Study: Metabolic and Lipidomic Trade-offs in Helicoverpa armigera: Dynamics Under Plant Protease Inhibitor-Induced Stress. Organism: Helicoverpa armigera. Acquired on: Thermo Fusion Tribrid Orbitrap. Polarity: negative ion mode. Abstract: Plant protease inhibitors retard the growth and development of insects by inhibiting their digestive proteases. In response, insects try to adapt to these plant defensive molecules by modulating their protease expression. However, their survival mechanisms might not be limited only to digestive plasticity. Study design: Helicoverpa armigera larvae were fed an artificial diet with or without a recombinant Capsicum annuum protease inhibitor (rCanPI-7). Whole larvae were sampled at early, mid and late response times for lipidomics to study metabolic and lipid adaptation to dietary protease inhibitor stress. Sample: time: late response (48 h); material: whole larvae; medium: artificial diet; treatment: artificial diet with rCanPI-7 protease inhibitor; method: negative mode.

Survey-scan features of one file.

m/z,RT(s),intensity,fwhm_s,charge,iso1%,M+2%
934.4382,588,1.4e4,7,-,-,-
670.4994,588,1.2e4,11,-,-,-
311.2958,588,1.1e4,12,-,-,-
797.4519,588,1.1e4,11,-,-,-
699.5438,590,3.7e4,12,1,65,-
526.4477,590,3.3e4,16,1,48,-
671.5122,590,2.7e4,12,1,36,-
525.4528,590,2.2e4,21,-,-,-
641.4406,590,2.2e4,18,1,37,-
473.3640,590,1.5e4,14,-,-,-
709.4289,590,1.0e4,21,-,-,-
447.3483,590,9.8e3,11,-,-,-
519.4059,592,1.7e4,25,1,41,-
901.5068,594,6.0e4,23,1,46,15
824.5927,594,3.9e4,16,-,-,-
883.5076,594,3.3e4,18,1,58,-
1030.5143,594,2.8e4,20,-,-,-
824.4871,594,1.9e4,9,-,-,-
841.5351,594,1.6e4,18,1,54,-
634.4917,594,9.3e3,14,-,-,-
568.4587,595,6.4e4,18,1,36,-
637.5169,595,5.7e4,18,1,49,-
725.5586,595,3.5e4,16,1,50,-
908.5064,595,1.4e4,21,-,-,-
206.1361,595,1.4e4,16,-,-,-
732.5224,595,1.3e4,34,1,46,-
643.4830,597,6.3e4,20,1,48,9
716.5326,597,2.2e4,14,1,43,-
824.6059,597,1.9e4,9,-,-,-
764.5224,597,1.1e4,18,-,-,-
709.5061,599,3.4e4,18,1,36,-
954.5037,599,1.1e4,14,-,-,-
882.5042,601,6.2e4,18,-,-,-
950.4919,601,3.8e4,20,1,52,40
660.4620,601,3.5e4,14,-,-,-
1018.4794,601,3.1e4,18,1,52,40
1086.4673,601,1.6e4,20,1,64,55
661.4939,601,1.4e4,13,-,-,-
783.5634,601,1.2e4,18,-,-,-
1154.4543,601,1.2e4,12,1,57,-
538.4482,601,1.0e4,11,-,-,-
909.5238,601,9.6e3,14,-,-,-
1096.4953,602,8.6e4,20,1,58,21
1164.4830,602,5.3e4,20,1,47,21
741.4812,602,4.7e4,14,1,50,-
1189.7575,602,3.7e4,11,1,90,-
653.5009,602,2.4e4,18,1,48,-
842.4259,602,2.3e4,12,-,-,-
777.4701,602,2.0e4,20,-,-,-
969.4947,602,1.8e4,27,-,-,-
652.4568,602,1.4e4,13,-,-,-
626.5372,602,1.3e4,9,-,-,-
477.3589,602,1.2e4,21,-,-,-
845.4814,602,1.2e4,20,-,-,-
558.4299,602,1.2e4,20,-,-,-
885.5053,602,9.7e3,16,-,-,-
695.4669,604,5.2e4,23,1,45,-
820.5731,604,3.1e4,14,1,43,-
991.4848,604,2.4e4,18,1,69,-
669.4519,604,2.0e4,20,1,48,-
669.4865,604,1.9e4,16,1,47,-
431.3534,604,1.8e4,25,-,-,-
777.4941,604,1.8e4,18,1,48,-
587.4453,604,1.8e4,25,-,-,-
766.4651,604,1.6e4,18,-,-,-
1059.4725,604,1.5e4,20,1,57,-
809.4688,604,1.5e4,16,-,-,-
1037.4811,604,1.1e4,18,-,-,-
1019.5097,604,1.0e4,14,-,-,-
976.4941,604,1.0e4,16,-,-,-
619.4572,606,8.7e4,34,1,41,-
679.5164,606,7.0e4,16,1,42,11
724.4932,606,6.2e4,18,1,39,-
675.5327,606,3.7e4,16,1,38,-
749.5456,606,3.6e4,16,1,43,-
687.4446,606,2.9e4,20,1,40,-
951.5228,606,2.5e4,16,-,-,-
822.4532,606,1.8e4,13,-,-,-
755.4319,606,1.3e4,16,-,-,-
720.4921,606,1.1e4,18,-,-,-
763.4539,606,9.5e3,18,-,-,-
881.4786,608,5.9e4,14,1,50,16
633.4995,608,4.4e4,13,1,40,-
1191.7713,608,4.2e4,13,1,74,23
949.4660,608,3.8e4,14,1,36,-
597.3838,608,2.5e4,14,1,35,-
889.5305,608,2.4e4,14,1,57,-
792.4805,608,1.7e4,20,-,-,-
689.5137,608,1.5e4,13,-,-,-
803.4628,608,1.3e4,13,-,-,-
890.4397,608,1.2e4,13,-,-,-
791.4776,608,1.1e4,16,-,-,-
528.4641,608,1.0e4,11,-,-,-
900.5612,608,9.7e3,11,-,-,-
927.5218,610,1.0e5,13,1,50,13
897.5210,610,7.6e4,14,1,54,12
781.4473,610,6.1e4,14,1,38,-
758.4999,610,5.4e4,18,1,42,-
635.4432,610,2.7e4,14,1,47,-
667.4718,610,2.2e4,16,1,56,-
